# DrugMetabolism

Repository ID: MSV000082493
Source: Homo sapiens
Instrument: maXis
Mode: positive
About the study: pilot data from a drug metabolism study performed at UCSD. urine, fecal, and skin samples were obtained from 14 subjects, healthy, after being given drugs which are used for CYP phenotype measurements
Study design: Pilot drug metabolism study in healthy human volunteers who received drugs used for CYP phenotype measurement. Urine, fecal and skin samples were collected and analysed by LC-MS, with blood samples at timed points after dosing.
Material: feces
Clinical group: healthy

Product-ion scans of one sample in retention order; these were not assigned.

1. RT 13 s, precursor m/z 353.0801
85.0259:5 90.9696:5 174.0373:3 188.9591:5 193.9869:7 202.9495:5 209.0354:5 216.9565:8 222.9404:3 223.0273:4 234.9659:4 238.9448:4 239.2738:5 242.0511:4 252.9385:3 266.9675:4 271.8398:4 272.0639:18 273.0686:4 281.0533:3 291.0290:4 295.0258:3 299.9553:5 300.9072:4 301.0965:5 307.0182:6 309.0501:3 320.0028:7 323.9850:4 325.1986:4 336.8923:4 345.0881:4 349.0033:4 351.0874:6 351.1139:9 353.0807:100

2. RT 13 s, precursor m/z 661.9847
122.9228:8 219.0288:7 261.0354:6 264.9684:5 268.9486:4 272.0677:6 274.0710:5 274.8708:4 288.9560:5 320.8202:5 353.0830:14 396.0045:4 441.4894:6 460.9455:5 463.0559:4 486.1036:5 501.8848:5 507.9217:4 510.8170:5 511.1279:7 512.9706:8 516.5361:5 526.1321:5 526.8819:6 527.1732:7 528.6101:5 530.0630:9 547.5640:5 564.9662:5 569.5311:6 613.9380:5 616.7709:5 622.0386:5 655.1188:5 659.9845:100 661.9804:19

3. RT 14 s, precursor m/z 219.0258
105.0338:7 115.0206:6 125.9895:5 133.0032:4 138.0211:3 144.0235:5 145.0419:3 146.9961:5 148.0601:6 155.0281:5 158.0213:5 159.0155:4 160.0010:3 160.9929:5 164.0336:4 173.0253:4 176.0330:5 179.0384:5 188.1299:5 191.0366:12 191.2241:4 195.0463:5 197.0453:5 199.8870:5 200.0441:52 200.9839:3 201.1162:3 208.0400:5 209.0515:14 209.7552:5 215.0126:3 216.0695:5 219.0261:100

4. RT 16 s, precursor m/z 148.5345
84.0406:100 102.0529:47 103.0015:37 104.0537:27 105.0279:67 126.0734:36 127.0850:35 130.0146:27 130.0507:65 131.0675:31 139.0434:40

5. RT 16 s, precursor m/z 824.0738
203.0527:100 204.0555:8 365.1059:5 580.6274:6 643.9022:4 644.0125:94 644.9975:15

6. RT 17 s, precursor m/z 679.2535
163.0324:6 170.0379:5 257.8813:5 290.8756:4 324.0612:5 327.9228:7 337.0707:10 337.1107:51 338.1049:15 365.1368:100 366.1379:36 367.1747:6 369.3613:5 376.8433:6 376.9384:7 394.9485:4 469.9666:6 476.0363:9 501.0280:4 501.1026:7 501.5860:5 538.6469:5 556.0034:7 567.0399:7 622.0043:5 652.8059:6

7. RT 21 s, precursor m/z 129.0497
84.0392:24 84.0740:3 92.0074:3 101.0109:5 102.0495:4 110.9803:5 129.0501:100

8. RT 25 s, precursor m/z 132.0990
86.0926:100 87.0975:18 88.0178:4 120.0124:5 132.1006:99

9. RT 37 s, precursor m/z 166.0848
84.9557:12 114.8541:6 120.0778:100 131.0480:5 134.9761:5 149.0558:7 150.0066:5 166.0842:70

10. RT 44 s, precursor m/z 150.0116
84.9525:48 105.0269:59 106.0329:46 119.0216:54 120.9239:39 127.9954:37 132.0025:78 150.0141:100

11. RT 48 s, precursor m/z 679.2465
118.9752:6 334.1991:5 337.1028:89 338.1089:11 338.2652:7 339.8171:10 345.8596:7 365.1367:100 366.1399:33 367.1220:7 403.7532:7 495.1225:8 518.4531:8 545.9010:8 554.9725:6 587.5976:6 588.1665:9 612.0422:6 644.0121:5

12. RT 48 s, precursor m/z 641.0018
149.0789:88 225.0074:51 265.9494:71 288.9229:56 327.2596:78 334.0967:46 337.1132:100 359.1382:51 365.1356:46 389.0470:78 434.6785:59 448.0009:51 450.3876:56 453.8442:63 465.4843:51 500.9715:78 505.4431:49 521.8690:73 539.3864:56 577.0123:49 602.0173:93 624.9764:56 641.0001:41

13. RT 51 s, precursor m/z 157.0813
84.0399:5 106.9904:12 126.0047:13 128.9585:11 133.9456:6 133.9771:10 140.9494:8 157.0818:100

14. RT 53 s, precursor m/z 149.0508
87.0392:20 105.0318:100 130.9639:25 132.0057:47 136.0338:36

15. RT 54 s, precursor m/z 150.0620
105.0324:100 105.8520:28 110.0078:27 132.0022:40 132.9998:37 150.0599:94

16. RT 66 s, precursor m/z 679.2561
337.1053:49 338.1145:27 365.1346:100 366.1389:11 367.1378:6 368.1439:6 406.0236:5 453.4782:8 453.8851:5 462.1434:8 506.8226:5 541.9636:6 549.2671:6 602.3026:7 607.0863:5 621.0332:4 630.4313:5 642.8554:5 653.9956:8

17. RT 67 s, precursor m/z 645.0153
149.0540:13 265.0537:11 320.9518:15 331.3872:14 426.8795:11 443.0749:10 446.6707:18 461.1107:12 496.8358:13 528.6968:12 554.7945:11 585.0464:13 589.4935:12 602.0181:28 622.0164:11 637.2476:13 641.5094:13 645.0162:100

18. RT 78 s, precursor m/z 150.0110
103.9980:33 105.0316:100 131.9991:56 135.0110:34 136.9935:34 150.0144:67

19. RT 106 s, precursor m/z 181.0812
84.9544:4 89.9320:8 100.9372:6 112.9532:9 125.0565:4 141.9569:9 143.9926:6 155.0215:7 157.9828:6 159.9680:30 163.0757:7 181.0826:100

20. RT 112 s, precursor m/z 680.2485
328.9402:6 337.1085:45 338.1093:14 339.1138:5 364.9056:4 365.0949:5 365.1365:100 366.1454:27 426.9517:5 470.7534:5 479.0320:7 482.9532:5 499.8897:5 502.5789:8 504.9249:8 537.9427:4 562.4053:4 585.0815:5 599.8875:4 606.9951:5 612.9207:5 617.8828:5 667.9976:5

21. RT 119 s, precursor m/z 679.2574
276.1091:6 279.0247:7 279.0552:4 279.0915:5 302.8528:4 325.0802:5 337.1060:60 338.1088:17 365.1399:100 366.1360:31 456.8952:5 469.8819:5 494.9733:4 510.0154:5 541.4257:8 566.6111:7 566.7605:5 607.0051:7 620.8830:9 622.0187:10 659.1154:5

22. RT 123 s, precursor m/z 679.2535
233.0794:5 244.1010:7 337.1062:62 363.2522:10 365.1375:100 366.1352:53 408.0882:7 409.0316:12 409.4834:10 411.0157:9 414.5064:7 432.9407:10 446.9430:7 447.0354:9 484.9313:10 497.0778:5 521.0715:6 536.8719:7 547.4588:7 547.8579:7 558.2709:8 587.9200:6 598.6405:8 599.0192:8 602.2056:5 604.9807:10

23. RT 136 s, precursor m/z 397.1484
149.0587:10 184.0650:6 229.9170:9 235.0936:14 241.0390:6 241.9744:5 244.9251:6 272.9931:8 287.0697:9 310.8691:9 323.0144:9 332.1257:9 334.9253:9 337.1028:54 337.1384:11 337.8709:6 338.1069:11 339.1137:7 341.1271:6 346.9934:9 362.8858:8 386.0229:8 389.0945:7 390.9490:6 397.1490:100

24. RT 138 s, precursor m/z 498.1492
105.0369:41 109.1366:100 127.0354:46 163.0733:33 167.0657:52 185.0798:84 191.0380:31 193.0795:34 194.0771:41 200.9715:34 203.0390:31 216.9852:39 227.0556:33 228.0903:48 264.0939:41 281.1034:38 291.1158:33 311.2500:38 317.0841:49 317.1220:34 337.1139:75 341.0392:31 369.0760:44 370.1245:52 373.0166:46 399.0620:38 402.0626:49 403.1303:31 406.1001:43 407.0438:49 420.4935:36 448.1401:51 453.1213:39 454.0894:33 471.8987:82 494.5708:51

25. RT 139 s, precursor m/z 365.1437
97.0584:11 130.0557:10 133.0838:11 212.9200:15 234.0487:15 244.0400:8 271.0495:7 273.0773:8 286.1808:9 310.0106:9 313.9339:13 315.8918:15 325.0262:12 333.1507:8 345.0713:12 355.0897:11 363.0611:10 363.1668:100 363.2482:12

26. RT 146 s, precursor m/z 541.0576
104.0663:6 156.0152:21 188.1056:6 225.1178:7 226.9075:11 245.0276:10 269.1371:13 271.0334:100 272.0280:18 273.0266:7 285.0966:6 293.0030:6 302.9915:12 317.0237:6 318.1945:9 372.0926:8 384.9688:7 389.0826:7 391.0752:9 401.0269:10 409.1065:9 421.0415:7 427.1207:12 439.0045:6 440.1277:6 448.0747:7 448.8992:6 464.7555:11 469.0578:9 471.9996:10 475.0851:6 497.1942:8 499.0210:7 526.1910:7 539.0862:7 539.2720:8

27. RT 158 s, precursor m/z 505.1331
164.0106:5 191.1473:5 204.0746:6 225.0266:6 233.0681:5 249.0737:6 267.1566:5 280.1271:5 283.0241:8 297.1601:8 337.0619:5 340.2514:6 347.0603:5 353.1339:5 365.0891:5 376.3306:10 382.1295:5 383.0850:4 384.1080:9 411.2821:9 415.0237:7 431.9385:8 433.9853:7 439.0748:5 440.9600:6 443.0005:5 445.0931:9 446.0890:7 455.0400:5 455.1953:6 457.5277:6 465.0277:6 478.9983:8 481.8037:6 503.1059:5 505.1268:100

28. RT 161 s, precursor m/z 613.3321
151.0253:62 164.0753:47 166.0826:45 178.0906:91 181.0456:77 193.1175:38 245.1293:55 253.1010:43 271.1105:45 272.0331:43 298.9328:45 301.1740:100 304.1539:43 308.8905:70 318.1739:40 327.0195:47 336.9431:40 370.0898:43 382.3624:40 399.0780:42 405.4915:43 412.9962:47 416.0900:43 428.9133:43 459.0837:38 478.1124:45 506.0720:40 507.1808:38 536.1126:38 539.6282:60 565.0323:49 565.0883:62 591.5395:42 609.2438:38 611.0931:38 611.2747:38

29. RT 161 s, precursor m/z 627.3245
147.0391:5 151.0441:8 205.9325:5 222.0900:5 247.9298:5 250.8867:8 255.0889:5 270.9966:5 309.9441:5 337.0933:8 351.9571:5 363.0395:6 365.1312:6 375.9576:7 393.9755:5 395.2970:6 395.9759:7 404.0574:6 440.9042:5 453.1795:7 454.2182:7 458.9833:7 459.9727:5 470.1982:6 477.0016:5 478.0126:5 510.5403:5 541.0128:5 542.0314:10 568.3303:5 584.3728:5 622.0378:10 624.0324:100 625.0365:28 625.3315:7 627.3168:28

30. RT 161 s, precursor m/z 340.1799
163.0725:20 323.9901:5 338.1082:100 340.1796:64

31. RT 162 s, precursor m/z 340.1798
163.0729:16 177.1132:5 231.9978:5 252.0851:5 263.1607:5 281.1345:5 319.0891:5 333.7446:4 337.1034:9 338.1090:100 340.1779:25

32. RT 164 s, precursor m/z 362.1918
85.0223:6 89.0549:5 121.0555:4 164.0788:4 173.0417:4 205.1203:5 227.0563:4 243.0962:5 260.9298:3 271.0521:5 276.0605:4 278.9168:5 281.0627:4 282.0728:5 283.1129:4 294.9797:3 317.1302:3 330.6929:4 345.0938:5 353.7991:4 362.1906:100

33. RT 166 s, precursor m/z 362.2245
89.0565:100 99.0388:17 105.0320:37 120.0786:17 123.1171:20 127.1085:28 133.0859:81 142.9985:18 146.0914:49 157.9986:25 164.0758:15 169.1371:29 177.1099:52 177.1353:13 182.0163:28 209.0525:13 215.0203:21 221.1409:21 233.1045:15 235.0680:16 243.1031:19 245.0698:13 250.0688:19 256.9229:15 266.9579:21 268.1039:26 276.9738:20 285.0354:17 294.0721:16 303.0290:15 326.3810:33 336.8932:15 339.0659:13 343.0060:15 344.2574:15 353.0993:19

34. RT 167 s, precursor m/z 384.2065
113.0609:11 133.0871:15 149.0609:15 163.0244:6 185.0544:7 189.0073:5 192.0395:9 210.1180:9 213.1223:7 263.1558:6 273.0670:6 276.1514:8 277.1530:5 298.8121:6 304.0382:8 313.2094:8 321.0039:6 325.1681:5 332.9164:6 333.1434:5 334.0892:7 337.2213:11 347.6621:6 359.0288:5 381.6902:5 382.1772:6 384.2035:100

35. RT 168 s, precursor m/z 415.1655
89.0552:6 106.0833:10 133.0831:15 149.0537:18 157.1097:14 165.0795:10 166.0860:10 180.1105:11 185.0467:12 193.0695:12 211.0968:9 212.9807:16 213.0452:9 227.0582:53 228.1219:7 229.2544:6 245.0701:75 247.0849:10 263.0818:100 264.0737:15 266.0688:10 281.1691:12 283.0296:8 305.1232:6 307.9525:7 309.0656:10 342.0587:10 350.1241:9 377.1719:6 382.0134:6 391.9652:9 392.1838:8 399.0764:6 413.2095:26 413.2674:7 415.1635:100

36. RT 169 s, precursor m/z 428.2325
89.0576:3 133.0773:5 144.0914:3 155.0997:3 166.0838:3 167.0726:3 177.1320:4 188.0947:2 201.0894:3 207.0633:3 216.1274:2 228.0821:2 232.0647:3 261.0417:6 267.9464:2 273.0553:2 278.9932:2 285.1617:4 287.0747:4 317.0117:2 326.9470:2 336.1959:2 349.0434:2 357.0925:2 371.9952:3 382.0927:2 390.0512:2 407.2025:2 409.0275:3 410.0135:2 417.2413:2 425.7250:14 426.2234:8 426.2838:2 428.2353:100

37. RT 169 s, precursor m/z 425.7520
134.0949:59 134.9817:59 163.0733:85 185.0874:97 188.1075:88 193.0496:74 193.0734:94 207.0648:71 254.0943:82 254.1423:71 262.1221:62 278.0956:56 301.0667:62 311.0333:76 317.1960:50 334.0185:79 341.9284:53 359.9956:82 365.1827:91 367.0496:88 382.0971:100 383.0129:50 389.0548:56 393.0943:53 397.0503:76 397.9548:94 405.1739:59 409.2602:68 417.2379:59 423.7229:68 424.1605:68

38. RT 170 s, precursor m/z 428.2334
89.0566:8 116.0681:4 124.0760:10 131.0707:5 133.0829:14 144.0749:6 166.0857:5 177.1068:5 189.0879:4 197.0148:6 203.1048:4 205.0489:4 217.0981:5 225.0831:4 230.0101:4 239.0565:5 243.1254:4 263.0827:5 279.0039:4 281.0146:6 285.0673:4 293.8985:4 297.9653:4 299.9565:4 329.9759:6 330.1648:5 348.1136:5 368.1355:5 378.0253:4 388.8533:6 389.0619:4 391.1094:4 407.0568:7 417.7421:8 426.1034:4 428.2330:100

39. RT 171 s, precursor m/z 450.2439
87.0384:2 91.0690:2 117.0978:2 118.9535:2 177.1128:2 195.1098:2 219.1005:2 221.1358:2 238.0993:2 254.1377:4 292.1150:2 302.1073:2 302.9869:2 304.0308:2 308.1240:2 311.9611:2 317.0791:2 321.0758:3 328.1970:2 388.8460:2 395.2527:2 403.0449:2 407.0470:3 409.0465:2 411.0258:2 412.0220:2 413.0033:2 436.2371:2 439.2264:2 439.2518:2 439.7776:2 445.7064:2 447.2358:6 447.7308:4 448.1379:2 450.2444:100

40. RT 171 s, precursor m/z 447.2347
131.0024:11 133.0819:10 163.0743:12 166.0898:27 173.0245:14 182.0548:12 188.1011:15 208.8933:23 221.1463:9 229.1595:17 241.0199:15 242.9205:13 258.0645:24 261.1319:13 262.1227:16 274.0226:13 314.0911:12 315.0841:10 321.1208:11 327.0459:9 332.0385:10 337.0933:9 351.9522:20 371.0750:10 373.9627:9 382.1911:17 389.1348:20 391.0898:11 407.0566:30 432.1277:22 439.2484:26 439.7508:14 445.2299:22 447.2319:100
